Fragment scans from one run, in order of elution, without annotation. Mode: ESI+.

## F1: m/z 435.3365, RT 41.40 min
Big peaks: 417.3120 / 435.3378 | Mid-size peaks: 127.0180 / 418.3178 / 291.1725 / 140.9812 / 85.1060 / 142.0404 / 276.0769 / 277.1462

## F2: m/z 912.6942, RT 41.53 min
Big peaks: 255.2149 / 227.1696 | Mid-size peaks: 792.7224 | Small peaks: 825.7144 / 827.7366 / 827.0272 / 793.7054 / 853.7168 / 895.8676 / 387.4734

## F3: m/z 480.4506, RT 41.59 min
Big peaks: 463.3381 / 462.3266 | Mid-size peaks: 421.3750 / 420.3576 / 445.5043 / 444.4063 / 422.4411 | Small peaks: 396.2642 / 395.4174 / 407.3463

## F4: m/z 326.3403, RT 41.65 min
Big peaks: 308.2798 / 309.3351 / 250.9820 | Mid-size peaks: 266.1860 / 284.2143 / 267.0567 / 175.0605 / 269.2450 | Small peaks: 127.1298 / 268.2068

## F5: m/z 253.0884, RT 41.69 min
Big peaks: 235.1096 / 211.0714 / 194.9738 / 192.9639 | Mid-size peaks: 59.0063 / 196.1060 / 236.1564 / 217.1743 | Small peaks: 168.9169 / 123.0017

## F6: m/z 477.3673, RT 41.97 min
Big peaks: 459.4039 | Mid-size peaks: 460.4100 / 417.2757 / 421.3848 / 419.3507 / 431.4774 | Small peaks: 337.3657 / 389.3488 / 375.3883 / 415.4391

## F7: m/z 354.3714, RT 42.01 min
Big peaks: 103.0552 / 175.1175 / 337.2744 | Mid-size peaks: 336.3751 | Small peaks: 266.9725 / 319.3567 / 163.0827 / 318.2810 / 295.2031

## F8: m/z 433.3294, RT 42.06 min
Big peaks: 289.0616 / 140.9906 / 275.0542 / 127.0128 / 85.0546 / 307.1030 / 293.1119 | Mid-size peaks: 98.9965 / 148.9093 | Small peaks: 415.3386

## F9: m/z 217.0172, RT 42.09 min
Big peaks: 157.0389 / 155.0152 / 199.0123 | Mid-size peaks: 173.1128 / 175.1210 / 176.0254 / 173.9897 / 158.0330 | Small peaks: 111.1083 / 114.1323

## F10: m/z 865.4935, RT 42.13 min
Big peaks: 865.4939 / 509.2027 | Mid-size peaks: 527.2136 / 481.2291 / 463.2190 / 124.9373 | Small peaks: 176.9920 / 142.9478 / 198.9740 / 373.2115

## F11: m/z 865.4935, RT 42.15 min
Big peaks: 509.2177 / 463.2413 | Mid-size peaks: 510.2461 | Small peaks: 464.2669 / 847.6358 / 527.2827 / 481.3044 / 848.6812 / 528.3750 / 780.4917

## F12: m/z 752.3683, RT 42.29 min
Big peaks: 392.4302 / 734.6876 / 184.0439 / 692.5863 / 733.9095 / 735.6190 / 611.6719 | Mid-size peaks: 654.8121 / 716.5282 / 694.7246

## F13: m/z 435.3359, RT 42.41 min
Big peaks: 417.4210 / 291.1706 / 140.9878 / 277.1159 / 290.2241 / 127.0170 / 276.1573 / 142.0580 | Mid-size peaks: 85.0462 / 128.0316

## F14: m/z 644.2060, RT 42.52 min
Big peaks: 595.1344 | Mid-size peaks: 355.1848 / 609.4203 / 373.1559 / 626.7104 / 447.2639 / 357.2019 / 627.5784 / 625.6671 / 371.1534

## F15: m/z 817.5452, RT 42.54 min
Big peaks: 433.2320 / 184.0730 | Mid-size peaks: 313.2734 / 385.2739 / 195.0032 | Small peaks: 505.2290 / 487.2225 / 415.2170 / 658.9689 / 318.6894

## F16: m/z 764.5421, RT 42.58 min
Big peaks: 746.6667 / 623.6550 / 401.3513 / 747.6641 | Mid-size peaks: 705.5760 / 579.7285 / 435.3291 / 184.0017 / 437.2601 / 666.5752

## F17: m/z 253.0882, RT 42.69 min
Big peaks: 235.1447 / 195.0884 / 211.0040 / 192.9530 | Mid-size peaks: 59.0278 / 196.2470 / 236.2767 / 217.2521 / 138.1283 / 207.1774

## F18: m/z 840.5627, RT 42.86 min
Big peaks: 655.7225 / 463.2931 / 485.3503 | Mid-size peaks: 822.7416 / 782.7336 / 823.6957 / 755.8825 / 633.6134 / 511.3961 / 753.7341

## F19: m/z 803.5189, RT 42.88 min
Big peaks: 339.2890 / 184.0730 | Mid-size peaks: 385.2730 / 311.2363 / 293.2266 | Small peaks: 185.0770 / 121.1013 / 465.2448 / 654.4502 / 135.1167

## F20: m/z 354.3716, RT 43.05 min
Big peaks: 354.3682 / 102.9760 / 175.0704 | Mid-size peaks: 337.2015 / 336.3962 | Small peaks: 318.3303 / 312.3676 / 267.0658 / 295.2057 / 319.3524

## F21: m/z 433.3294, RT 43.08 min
Big peaks: 275.1014 / 289.1251 / 141.0479 / 127.0389 / 85.0329 | Mid-size peaks: 293.1722 / 307.2082 / 148.9702 | Small peaks: 415.4000 / 166.9451

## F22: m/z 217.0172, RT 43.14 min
Big peaks: 157.0358 / 199.0383 / 154.9595 / 173.0551 | Mid-size peaks: 175.8692 / 129.0240 / 115.0198 / 156.0703 / 161.0422 / 158.0196

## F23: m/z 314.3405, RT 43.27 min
Big peaks: 296.2861 | Mid-size peaks: 297.2295 | Small peaks: 258.2292 / 187.0840 / 272.2020 / 254.2298 / 229.9512 / 149.0100 / 238.0840 / 268.1587

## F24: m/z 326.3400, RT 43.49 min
Big peaks: 308.2450 / 251.0492 | Mid-size peaks: 309.3060 / 266.1654 / 267.1119 / 183.1441 / 245.0336 / 268.1585 / 285.1696 | Small peaks: 290.1799

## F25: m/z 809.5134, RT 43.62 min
Big peaks: 184.0730 | Mid-size peaks: 185.0759 | Small peaks: 624.5100 / 626.5152 / 618.6401 / 515.2173 / 515.1531 / 375.3273 / 374.8565 / 114.0780

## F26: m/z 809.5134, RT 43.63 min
Big peaks: 791.6550 / 624.6207 / 750.5779 / 724.7268 / 749.6705 | Mid-size peaks: 751.7079 / 774.5270 / 792.6756 / 549.6837 / 626.8853

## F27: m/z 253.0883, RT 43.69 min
Big peaks: 235.1341 / 211.0015 / 193.0172 / 194.9804 | Mid-size peaks: 236.2066 / 196.2176 / 207.1946 / 217.1611 | Small peaks: 138.0396 / 155.1108

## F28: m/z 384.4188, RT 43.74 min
Big peaks: 212.1841 | Mid-size peaks: 367.3645 / 103.1112 | Small peaks: 337.3419 / 324.3351 / 216.1898 / 300.1585 / 175.1727 / 325.2220 / 296.3681

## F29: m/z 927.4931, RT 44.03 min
Big peaks: 286.9667 | Mid-size peaks: 842.6307 | Small peaks: 663.6091 / 671.3463 / 287.9661 / 867.7240 / 909.6703 / 672.3832 / 667.7361 / 664.6571

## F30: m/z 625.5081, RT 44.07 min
Big peaks: 607.4993 | Mid-size peaks: 608.5421 / 314.3654 / 339.3665 / 567.4849 / 424.4131 / 313.3257 / 497.5348 / 483.9870 / 565.4427

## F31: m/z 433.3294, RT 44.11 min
Big peaks: 275.0586 / 289.0824 / 141.0372 / 127.0228 / 148.9601 | Mid-size peaks: 85.0446 / 307.1329 / 99.0460 / 293.1493 | Small peaks: 415.3546

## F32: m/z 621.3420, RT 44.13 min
Big peaks: 415.2101 / 565.2764 | Mid-size peaks: 509.2264 / 239.0476 / 225.0074 / 337.1922 / 335.1673 / 229.0399 / 416.2163 | Small peaks: 271.2342

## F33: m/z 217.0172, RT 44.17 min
Big peaks: 157.0190 / 172.9883 / 199.1058 / 155.0976 | Mid-size peaks: 175.9848 | Small peaks: 174.9678 / 111.0532 / 158.0140 / 119.0491 / 115.0178

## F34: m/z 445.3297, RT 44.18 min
Big peaks: 149.0233 | Mid-size peaks: 341.0181 / 359.0272 / 177.0913 / 149.0451 | Small peaks: 128.9537 / 389.2247 / 97.1006 / 179.0702 / 324.9907

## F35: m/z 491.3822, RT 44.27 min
Big peaks: 473.4917 | Mid-size peaks: 474.4848 / 431.4919 / 455.2957 / 435.4438 | Small peaks: 445.4808 / 155.0066 / 433.5289 / 403.4322 / 270.2962

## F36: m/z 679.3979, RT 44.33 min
Big peaks: 184.0731 / 621.3459 | Mid-size peaks: 185.0768 / 186.0774 | Small peaks: 187.0807 / 415.1774 / 230.0279 / 109.1026 / 523.8817 / 333.2083

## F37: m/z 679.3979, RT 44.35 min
Big peaks: 621.5114 | Mid-size peaks: 661.4719 / 662.5533 / 184.0389 | Small peaks: 186.0405 / 185.1148 / 623.4291 / 620.5812 / 340.2704 / 547.5928

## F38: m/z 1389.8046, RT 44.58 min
Big peaks: 1371.7440 / 1074.9949 / 979.1548 / 1248.6681 / 1325.9637 / 1265.9442 / 1305.5283 | Mid-size peaks: 640.3274 / 536.6004 / 1040.3595

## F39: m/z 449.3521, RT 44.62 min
Big peaks: 309.1881 / 308.2233 / 141.0558 / 431.4392 / 142.0834 / 290.2093 / 85.0564 / 291.2025 | Mid-size peaks: 307.2394 / 86.1067

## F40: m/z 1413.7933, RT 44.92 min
Big peaks: 1266.8206 / 1267.8246 | Mid-size peaks: 901.6887 / 697.3138 / 696.2983 / 1268.8286

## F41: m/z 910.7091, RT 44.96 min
Big peaks: 910.7183 / 650.5786 / 823.8201 / 893.7569 | Mid-size peaks: 853.4530 / 622.5008 / 752.6197 / 625.8529 / 892.6854 / 874.8118

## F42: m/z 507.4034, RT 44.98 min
Big peaks: 489.3876 | Mid-size peaks: 490.4501 / 471.5222 / 450.0747 | Small peaks: 225.0439 / 409.4390 / 447.4820 / 405.4200 / 463.3801 / 448.7214

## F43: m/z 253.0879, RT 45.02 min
Big peaks: 235.1718 / 195.0084 / 211.0573 / 193.1284 / 59.0719 | Mid-size peaks: 236.2698 / 138.0528 / 169.1221 / 207.2201 | Small peaks: 177.1640

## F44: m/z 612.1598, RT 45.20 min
Big peaks: 149.0447 / 400.9839 | Mid-size peaks: 147.0654 / 475.0015 / 281.0510 / 221.0837 / 355.0701 / 167.0552 / 341.0177 | Small peaks: 458.9712

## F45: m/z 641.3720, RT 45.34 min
Big peaks: 146.9817 | Mid-size peaks: 495.4398 / 517.4218 | Small peaks: 211.2052 / 413.2066 / 95.0854 / 109.1007 / 97.1006 / 523.2462 / 581.3776

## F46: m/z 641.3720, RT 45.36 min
Big peaks: 517.4816 | Mid-size peaks: 495.5748 / 623.4893 | Small peaks: 624.5583 / 518.0831 / 195.0324 / 469.4208 / 146.9120 / 581.5157 / 384.3527

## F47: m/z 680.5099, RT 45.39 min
Big peaks: 184.0731 | Mid-size peaks: 185.0768 / 186.0775 | Small peaks: 124.9996

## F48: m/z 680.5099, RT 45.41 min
Big peaks: 183.9931 | Mid-size peaks: 184.9992 / 185.9914 | Small peaks: 662.5128 / 663.6057

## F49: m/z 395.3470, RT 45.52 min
Big peaks: 377.3540 | Mid-size peaks: 359.4296 | Small peaks: 125.0825 / 345.4061 / 335.1573 / 109.0974 / 255.2412 / 137.1391 / 378.3592 / 111.0906

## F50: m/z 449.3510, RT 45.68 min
Big peaks: 141.0265 / 290.1613 / 142.0588 / 291.1238 / 309.1909 | Mid-size peaks: 308.1747 / 289.0479 / 85.0275 / 99.0463 / 431.4106

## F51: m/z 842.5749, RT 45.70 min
Big peaks: 657.6895 / 680.6100 / 500.5541 / 782.7051 | Mid-size peaks: 757.5719 / 262.3128 / 824.6627 / 512.2817 / 806.7339 / 518.5527

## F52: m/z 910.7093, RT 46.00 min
Big peaks: 650.6494 / 648.6818 / 474.1979 / 649.6887 / 692.2568 | Mid-size peaks: 283.0161 / 850.6431 / 693.2914 / 826.7076 / 892.5342

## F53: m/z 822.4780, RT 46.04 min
Big peaks: 623.5582 / 604.4281 | Mid-size peaks: 483.3676 / 460.4228 / 804.6859 / 484.3106 / 763.6006 / 459.3716 / 386.2617 | Small peaks: 724.5930

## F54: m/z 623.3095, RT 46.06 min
Big peaks: 606.3276 / 267.2122 / 321.9911 | Mid-size peaks: 605.7013 / 567.4301 / 604.6628 | Small peaks: 249.2236 / 566.4328 / 562.7257 / 511.3356

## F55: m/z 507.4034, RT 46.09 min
Big peaks: 489.3675 | Mid-size peaks: 490.5357 | Small peaks: 419.5117 / 450.0603 / 448.4618 / 449.3492 / 437.3307 / 271.1166 / 433.2978 / 431.2768

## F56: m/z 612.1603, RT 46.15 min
Big peaks: 355.0694 / 281.0507 / 223.0636 | Mid-size peaks: 299.0611 / 311.2933 / 550.3298 / 225.0420 / 357.0689 | Small peaks: 285.0076 / 207.0306

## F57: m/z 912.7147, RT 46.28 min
Big peaks: 652.6768 / 827.5129 / 895.6412 / 894.6219 | Mid-size peaks: 632.3671 / 826.6625 / 825.6359 / 767.5970 / 852.6572 / 694.4028

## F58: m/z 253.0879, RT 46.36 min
Big peaks: 195.0556 / 235.1940 / 211.0746 / 192.9954 | Mid-size peaks: 196.1928 / 236.1739 / 217.1781 / 138.1344 | Small peaks: 177.0620 / 207.2452

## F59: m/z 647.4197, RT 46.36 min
Big peaks: 591.3585 / 647.4217 / 535.2966 | Small peaks: 479.2343

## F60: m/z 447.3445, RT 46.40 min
Big peaks: 289.0687 / 141.0285 | Mid-size peaks: 307.1609 / 85.0614 / 99.0473 | Small peaks: 148.9345 / 166.9648 / 83.1148 / 286.9650

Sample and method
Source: Homo sapiens
Acquired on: LTQ Orbitrap Velos
Sample: material: Calu-3 2B4 cells; method: lipidomics, positive mode; treatment: MERS-CoV delta4b mutant infection; time: 3 hours
Project: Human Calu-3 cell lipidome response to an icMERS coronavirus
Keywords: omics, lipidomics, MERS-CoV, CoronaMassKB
